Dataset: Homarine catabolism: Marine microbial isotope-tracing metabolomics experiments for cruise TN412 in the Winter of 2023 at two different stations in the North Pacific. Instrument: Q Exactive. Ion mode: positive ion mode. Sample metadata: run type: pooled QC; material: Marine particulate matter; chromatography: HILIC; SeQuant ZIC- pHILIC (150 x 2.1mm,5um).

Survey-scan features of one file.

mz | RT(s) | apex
104.071 | 1464 | 2.0e5
228.069 | 1464 | 3.0e5
62.982 | 1464 | 2.1e5
91.543 | 1464 | 1.7e5
79.019 | 1464 | 1.3e5
101.028 | 1464 | 8.4e4
98.991 | 1464 | 8.3e4
84.056 | 1465 | 2.9e5
88.076 | 1465 | 2.6e5
220.920 | 1465 | 1.8e5
222.953 | 1465 | 7.0e4
172.959 | 1465 | 5.9e4
212.074 | 1466 | 3.8e5
77.039 | 1466 | 2.0e5
154.948 | 1466 | 1.7e5
72.081 | 1466 | 1.7e5
210.058 | 1466 | 1.5e5
233.112 | 1466 | 1.4e5
112.062 | 1466 | 1.3e5
178.963 | 1466 | 1.2e5
219.048 | 1466 | 1.1e5
97.040 | 1466 | 7.6e4
159.022 | 1466 | 5.9e4
91.042 | 1466 | 5.0e4
204.942 | 1466 | 4.9e4
96.045 | 1467 | 7.5e4
245.096 | 1467 | 6.9e4
93.022 | 1468 | 2.0e5
236.113 | 1468 | 7.2e4
226.053 | 1468 | 6.7e4
123.055 | 1468 | 6.3e4
302.925 | 1468 | 5.8e4
96.056 | 1468 | 5.6e4
300.905 | 1468 | 5.5e4
232.120 | 1469 | 3.4e5
86.061 | 1469 | 1.9e5
217.089 | 1469 | 1.8e5
244.935 | 1469 | 1.7e5
216.095 | 1469 | 1.7e5
284.927 | 1469 | 1.6e5
260.912 | 1469 | 1.5e5
88.024 | 1469 | 8.4e4
120.033 | 1469 | 7.1e4
326.884 | 1469 | 6.7e4
196.974 | 1469 | 5.9e4
218.955 | 1469 | 5.9e4
376.878 | 1469 | 5.8e4
458.828 | 1470 | 5.4e4
92.542 | 1470 | 5.0e4
350.899 | 1471 | 8.9e4
392.855 | 1471 | 5.8e4
160.023 | 1472 | 1.1e5
88.076 | 1473 | 2.5e5
102.092 | 1473 | 1.4e5
259.148 | 1473 | 8.7e4
119.082 | 1474 | 3.5e5
83.061 | 1474 | 2.1e5
97.077 | 1474 | 1.9e5
114.067 | 1474 | 1.2e5
137.082 | 1474 | 1.1e5
96.053 | 1474 | 8.7e4
105.045 | 1474 | 8.1e4
113.108 | 1474 | 7.0e4
100.051 | 1474 | 6.4e4
112.051 | 1474 | 5.4e4
115.051 | 1474 | 5.0e4
80.980 | 1475 | 2.4e5
98.991 | 1475 | 2.1e5
142.004 | 1475 | 7.9e4
137.984 | 1475 | 1.8e5
88.024 | 1475 | 7.1e4
170.027 | 1475 | 6.3e4
163.033 | 1475 | 5.4e4
572.805 | 1475 | 4.8e4
101.071 | 1476 | 4.2e5
140.082 | 1476 | 2.1e5
142.098 | 1476 | 6.6e4
75.064 | 1476 | 5.7e4
614.796 | 1476 | 5.0e4
128.118 | 1477 | 1.4e5
70.066 | 1477 | 1.2e5
127.048 | 1477 | 7.2e4
99.092 | 1477 | 6.5e4
113.071 | 1478 | 3.0e5
64.016 | 1478 | 1.5e5
203.956 | 1478 | 1.0e5
161.999 | 1478 | 7.4e4
128.107 | 1478 | 6.0e4
82.978 | 1478 | 5.2e4
180.964 | 1478 | 5.0e4
166.975 | 1478 | 4.8e4
84.056 | 1479 | 3.2e5
227.937 | 1479 | 2.7e5
424.851 | 1479 | 1.5e5
160.965 | 1479 | 1.2e5
199.169 | 1479 | 6.7e4
144.927 | 1479 | 6.6e4
84.045 | 1479 | 6.2e4
180.940 | 1479 | 6.0e4
99.056 | 1480 | 1.9e5
254.913 | 1480 | 6.5e4
129.066 | 1480 | 6.0e4
530.814 | 1481 | 3.4e5
129.334 | 1481 | 1.1e5
95.019 | 1481 | 7.7e4
136.950 | 1482 | 3.7e5
140.017 | 1482 | 1.0e5
352.876 | 1482 | 9.8e4
91.051 | 1482 | 5.1e4
252.917 | 1483 | 3.9e5
111.092 | 1483 | 2.6e5
332.901 | 1483 | 2.0e5
116.071 | 1483 | 1.2e5
125.071 | 1483 | 1.1e5
442.863 | 1483 | 1.0e5
482.843 | 1483 | 9.0e4
334.865 | 1484 | 1.6e5
128.082 | 1484 | 1.3e5
73.533 | 1484 | 8.8e4
454.843 | 1484 | 8.7e4
138.066 | 1484 | 7.5e4
117.066 | 1485 | 9.7e4
213.939 | 1485 | 8.7e4
250.051 | 1485 | 7.4e4
128.845 | 1485 | 7.4e4
123.775 | 1485 | 5.7e4
349.881 | 1485 | 1.5e5
94.546 | 1485 | 9.8e4
90.056 | 1485 | 9.1e4
116.082 | 1485 | 8.4e4
382.867 | 1486 | 2.9e5
382.879 | 1486 | 1.3e5
572.808 | 1486 | 1.2e5
532.815 | 1486 | 1.0e5
90.092 | 1487 | 1.7e5
400.870 | 1487 | 1.1e5
372.894 | 1487 | 1.0e5
531.817 | 1488 | 1.4e5
102.055 | 1488 | 9.1e4
371.882 | 1489 | 1.7e5
455.846 | 1489 | 1.6e5
440.830 | 1490 | 2.4e5
87.056 | 1490 | 1.9e5
112.087 | 1490 | 1.5e5
126.103 | 1491 | 3.6e5
100.076 | 1491 | 1.9e5
399.874 | 1491 | 1.7e5
554.816 | 1491 | 1.2e5
739.313 | 1492 | 2.0e5
495.884 | 1492 | 1.2e5
504.837 | 1492 | 1.2e5
697.822 | 1493 | 1.8e5
487.367 | 1495 | 2.6e5
76.040 | 1495 | 2.4e5
61.049 | 1495 | 1.1e5
398.886 | 1496 | 3.2e5
169.980 | 1496 | 1.6e5
447.349 | 1496 | 1.4e5
215.088 | 1496 | 1.4e5
171.149 | 1496 | 9.8e4
